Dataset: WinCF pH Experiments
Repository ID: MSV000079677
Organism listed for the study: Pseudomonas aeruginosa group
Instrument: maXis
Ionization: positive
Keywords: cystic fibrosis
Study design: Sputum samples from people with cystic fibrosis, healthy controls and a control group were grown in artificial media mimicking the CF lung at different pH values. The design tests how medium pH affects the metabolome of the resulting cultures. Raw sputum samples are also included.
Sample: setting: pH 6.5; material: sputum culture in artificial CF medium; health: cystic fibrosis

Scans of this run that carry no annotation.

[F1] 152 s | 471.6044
97.028 156
112.052 250
116.069 151
136.060 999
152.055 740
167.078 151
189.091 169
189.116 169
213.016 143
216.091 156
330.062 154
348.072 169
391.188 140
445.171 165

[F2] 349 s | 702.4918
99.870 83
119.097 108
184.073 91
201.044 115
254.937 78
288.287 999
289.296 191
341.159 81
363.222 84
437.193 220
437.267 98
485.258 80
637.908 95
655.377 90

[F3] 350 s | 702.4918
240.004 109
270.279 116
281.154 95
288.289 999
289.296 283
319.241 100
343.145 95
371.026 118
419.148 104
425.054 90
437.190 209
438.186 112
543.148 95
606.128 93

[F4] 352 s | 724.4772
175.091 131
197.917 131
312.110 161
319.234 133
346.038 149
386.203 145
415.486 133
437.194 999
438.201 239
439.200 191
445.029 129
447.060 138
454.980 161
563.577 129

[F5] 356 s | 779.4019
97.102 72
184.116 74
267.296 73
297.363 82
299.275 103
303.229 999
303.275 82
304.232 296
305.231 122
321.241 126
402.202 79
415.210 122
437.186 83
438.203 73

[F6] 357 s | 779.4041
129.112 112
214.129 150
239.097 108
285.051 126
288.295 110
292.091 108
303.185 148
303.229 999
304.231 253
337.155 145
349.237 112
401.199 173
437.197 154
501.017 116

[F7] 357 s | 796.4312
142.936 164
262.081 116
299.289 144
303.229 999
304.230 244
304.269 134
337.200 202
379.254 132
393.973 134
401.196 184
417.170 156
423.171 118
437.191 170
599.442 120

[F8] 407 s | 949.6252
104.105 107
258.105 53
415.320 49
476.279 44
479.337 50
492.219 51
496.341 999
496.396 86
497.344 430
498.257 145
498.362 64
499.065 41
518.320 95
719.092 46

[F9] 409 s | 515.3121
104.105 368
146.986 87
202.029 91
212.175 92
254.157 81
313.273 110
319.223 77
341.306 85
357.776 80
378.971 87
418.925 85
422.170 90
457.498 80
459.247 999

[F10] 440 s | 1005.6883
104.101 124
277.232 121
341.305 277
367.146 111
462.277 92
464.312 183
465.299 92
482.326 378
483.332 124
524.180 101
524.370 999
525.379 224
526.289 179
527.281 113

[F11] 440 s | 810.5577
89.058 155
133.083 303
141.127 128
177.111 114
184.074 999
255.170 114
291.233 187
341.306 224
394.250 118
469.179 125
482.329 194
526.273 118
546.370 139
551.510 210

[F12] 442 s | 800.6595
184.073 999
185.076 120
264.268 172
265.275 122
341.308 107
342.307 96
461.266 148
504.306 430
505.311 302
602.587 212
603.583 106
620.603 130
621.606 156
782.655 115

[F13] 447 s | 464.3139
81.067 371
130.069 303
140.075 280
142.059 285
155.007 294
197.026 298
226.212 267
255.010 271
294.316 452
329.126 294
337.151 285
383.182 294
421.206 335
464.307 999

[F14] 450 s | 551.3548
86.093 65
104.106 98
184.072 178
226.179 56
270.282 71
277.210 56
283.188 65
301.139 65
341.311 54
465.250 65
521.407 58
548.460 54
549.351 55
551.356 999

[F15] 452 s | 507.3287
123.112 51
124.994 60
125.054 43
135.118 38
150.026 42
155.062 41
170.101 38
184.071 125
243.124 39
287.147 48
345.243 43
367.320 64
382.194 50
507.328 999

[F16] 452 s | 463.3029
66.058 74
98.094 65
121.065 64
123.052 72
167.055 64
186.085 69
207.027 63
251.209 65
253.939 62
269.051 63
294.315 248
377.215 70
461.285 69
463.302 999

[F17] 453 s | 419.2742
83.930 152
121.062 142
136.023 152
159.048 161
169.099 166
175.099 152
177.123 156
215.138 209
239.137 144
241.077 156
253.122 144
293.136 197
341.310 159
419.277 999

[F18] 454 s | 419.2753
101.071 89
111.036 93
112.050 104
128.084 95
142.060 154
155.072 86
184.083 89
189.107 95
232.104 90
255.233 101
293.137 113
313.221 104
323.253 87
419.279 999

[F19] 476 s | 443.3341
81.069 138
112.074 78
118.087 82
126.054 82
139.017 100
142.949 93
149.030 107
165.091 111
185.078 96
189.069 90
242.175 85
259.224 96
367.177 92
443.336 999

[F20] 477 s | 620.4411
53.044 177
184.071 261
252.268 215
264.270 202
273.189 170
282.285 197
311.255 186
319.226 163
321.239 999
322.246 279
333.234 213
349.237 190
560.474 163
620.442 591

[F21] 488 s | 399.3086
86.095 109
101.095 120
124.994 99
149.064 125
184.071 196
263.082 109
264.267 148
276.101 128
296.291 146
297.343 117
329.115 101
366.884 123
380.389 117
399.308 999

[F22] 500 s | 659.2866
118.084 198
264.269 295
267.117 189
345.245 168
349.265 191
353.260 177
363.245 234
377.304 175
439.286 168
502.502 661
520.508 999
521.517 227
582.239 196
659.289 458

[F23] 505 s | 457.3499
97.100 128
98.093 126
116.108 110
164.147 115
211.166 115
288.322 111
325.313 223
331.246 108
350.315 129
378.311 241
382.351 116
438.331 183
454.491 129
457.349 999

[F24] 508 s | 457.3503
95.080 128
116.106 115
145.093 139
147.035 102
174.146 160
175.060 109
183.120 118
184.068 118
228.165 112
266.174 102
325.303 289
379.328 102
438.331 109
457.348 999

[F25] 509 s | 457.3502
95.085 71
107.082 78
109.095 81
121.076 70
137.080 71
174.149 184
226.245 75
271.247 71
297.268 85
311.289 70
325.308 102
364.125 74
438.335 80
457.351 999

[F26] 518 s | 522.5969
84.075 69
106.062 66
149.035 66
161.067 64
184.070 98
242.280 74
281.211 64
282.312 67
283.258 65
356.211 82
383.347 64
425.402 71
443.349 68
522.595 999

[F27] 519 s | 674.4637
130.083 166
184.073 513
267.123 581
321.213 230
323.184 453
324.189 192
337.025 232
376.289 290
379.275 228
433.183 208
525.190 294
581.246 999
582.237 195
637.305 418

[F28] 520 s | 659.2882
121.104 125
263.128 178
264.270 191
280.264 180
288.208 120
323.184 286
373.290 128
502.491 260
520.507 158
527.184 140
531.270 145
582.247 131
639.297 148
659.286 999

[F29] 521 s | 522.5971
93.055 83
118.126 74
135.084 94
155.015 148
181.116 87
241.077 77
251.162 100
272.306 89
340.173 77
360.712 92
372.184 71
426.293 72
478.404 86
522.595 999

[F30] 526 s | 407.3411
164.109 109
184.073 776
185.077 122
206.146 145
219.140 103
223.170 119
250.179 186
264.266 376
265.272 163
335.726 115
373.312 133
391.318 117
405.299 139
407.343 999

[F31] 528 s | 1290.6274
184.067 78
204.086 111
577.502 111
637.304 999
638.305 355
639.311 146
654.332 332
655.335 104
656.338 90
659.287 632
659.809 109
660.303 192
689.655 94
1261.575 81

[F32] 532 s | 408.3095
45.041 241
81.896 221
94.020 345
94.067 282
136.078 295
164.104 225
178.167 215
184.073 999
211.152 225
221.197 228
250.181 556
251.180 211
264.270 593
273.081 255

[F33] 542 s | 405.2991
91.055 460
97.061 447
125.083 401
177.164 421
184.075 999
189.163 394
221.163 480
221.183 421
250.176 605
259.238 467
264.270 920
403.248 486
403.316 973
405.295 703

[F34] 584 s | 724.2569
101.069 395
102.064 75
184.073 202
361.276 75
542.489 95
629.169 73
666.486 121
667.492 73
683.232 999
684.232 424
685.230 416
685.308 82
686.234 133
722.654 83

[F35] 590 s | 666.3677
223.053 102
271.206 132
279.113 183
335.178 115
453.125 124
509.186 287
510.184 78
511.190 68
565.247 178
566.251 97
621.309 999
622.312 285
623.316 71
624.318 73

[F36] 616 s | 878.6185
111.114 162
184.071 365
264.273 525
284.007 243
292.316 173
305.980 291
518.495 391
519.501 257
536.508 999
537.512 273
689.652 176
698.552 460
861.608 164
874.754 201

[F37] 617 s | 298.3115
84.081 173
92.057 114
95.084 177
107.084 114
109.103 121
117.050 144
138.100 125
146.070 125
180.109 162
224.121 121
253.080 118
280.307 136
281.188 120
298.313 999

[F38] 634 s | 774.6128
81.037 71
124.994 76
150.049 66
160.085 70
184.074 999
185.075 199
211.106 63
347.168 66
382.106 56
592.575 64
633.585 136
771.646 57
772.695 65
774.609 122

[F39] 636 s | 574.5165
105.069 216
121.065 179
283.260 200
295.075 174
295.318 200
361.199 206
391.342 171
432.439 190
497.717 182
502.754 216
536.579 748
537.578 222
572.517 222
574.524 999

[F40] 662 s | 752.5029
87.090 181
94.063 276
146.983 249
184.072 684
185.075 152
495.262 496
551.327 480
552.323 218
553.333 167
607.390 569
608.393 383
612.675 165
663.455 999
664.458 309

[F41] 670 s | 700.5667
95.091 104
124.084 113
184.071 353
264.266 999
265.268 337
282.279 141
337.275 110
364.265 140
520.513 171
605.548 194
682.556 115
696.525 113
697.584 118
698.550 106

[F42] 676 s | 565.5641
101.065 227
179.115 265
208.187 278
254.284 338
281.297 482
282.279 622
282.320 415
283.295 373
300.293 316
310.311 999
311.312 392
327.336 287
328.394 220
484.462 217

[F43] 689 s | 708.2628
184.074 358
205.101 124
607.379 94
663.453 255
664.455 192
665.464 92
667.236 999
668.237 512
669.237 439
670.240 125
685.251 133
706.464 151
706.546 94
708.261 402

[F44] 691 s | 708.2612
160.080 90
184.074 320
327.192 151
663.445 397
664.449 112
667.233 999
668.239 198
669.236 275
670.233 152
685.238 113
687.258 90
705.772 93
706.464 114
708.264 494

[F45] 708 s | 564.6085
101.072 217
124.082 193
132.102 217
245.147 193
264.264 274
282.276 433
284.301 375
309.327 199
310.309 269
327.334 199
520.580 196
562.486 211
562.597 222
564.612 999

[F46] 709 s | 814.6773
122.104 89
137.069 105
184.072 999
185.074 123
199.099 84
264.267 290
265.277 84
604.594 146
605.612 112
616.600 99
617.584 106
634.610 215
635.617 118
796.656 116

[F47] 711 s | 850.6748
113.056 121
169.065 114
184.076 229
265.998 114
301.054 129
338.269 112
355.067 257
357.067 143
429.092 137
445.114 166
505.114 121
520.132 108
761.429 114
850.674 999

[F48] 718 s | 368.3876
83.087 150
88.072 150
93.066 143
101.066 130
120.078 143
123.114 260
161.069 139
214.166 134
241.166 139
319.258 134
324.321 271
325.350 139
353.140 159
368.389 999

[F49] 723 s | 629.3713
138.102 124
140.080 122
149.091 149
202.109 155
207.128 130
234.107 124
278.250 124
317.202 139
360.169 141
497.270 122
517.543 124
543.603 139
588.538 139
629.380 999

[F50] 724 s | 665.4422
177.128 158
252.267 262
264.267 999
265.271 225
282.280 277
369.165 145
495.262 162
537.341 134
617.595 154
630.616 164
646.609 208
647.658 145
662.758 147
663.410 160

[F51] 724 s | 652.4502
252.263 240
264.268 999
265.271 276
282.282 595
283.280 181
284.304 165
368.317 179
466.887 163
495.267 314
551.323 348
607.387 337
608.383 170
613.398 156
633.635 197

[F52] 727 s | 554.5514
252.265 446
253.270 205
254.287 328
264.270 999
265.273 179
270.278 492
282.276 313
282.312 636
283.262 212
311.298 236
353.339 205
534.562 282
551.634 682
552.639 225

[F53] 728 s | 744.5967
110.108 164
184.074 999
264.269 558
265.267 277
314.253 158
546.524 342
547.534 212
548.535 172
564.539 245
601.513 176
603.531 526
605.552 400
606.553 200
726.617 212

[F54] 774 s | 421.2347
124.089 427
133.102 434
134.099 427
158.104 463
169.091 413
200.199 803
209.083 528
284.159 456
287.199 449
296.158 594
361.316 434
382.431 644
418.360 427
419.356 999

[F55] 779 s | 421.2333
97.030 491
101.070 532
111.087 524
125.056 500
126.984 475
135.079 556
159.083 516
176.842 491
191.089 516
200.198 942
210.130 572
228.231 999
257.314 588
327.203 564

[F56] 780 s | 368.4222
151.075 103
179.109 110
203.178 119
205.967 128
210.196 96
230.175 101
254.160 96
268.061 96
281.140 99
298.227 101
310.356 101
324.324 186
325.327 137
368.425 999

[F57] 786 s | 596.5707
125.064 62
211.201 62
240.117 76
242.148 71
252.262 143
264.267 999
265.272 122
282.278 77
310.313 164
359.895 65
480.523 78
550.663 63
594.452 64
594.506 92

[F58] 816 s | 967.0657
151.936 153
167.958 146
248.902 155
266.913 141
290.923 136
351.055 136
533.068 198
741.437 220
798.612 139
816.495 177
918.282 158
920.030 148
922.012 999
923.004 175
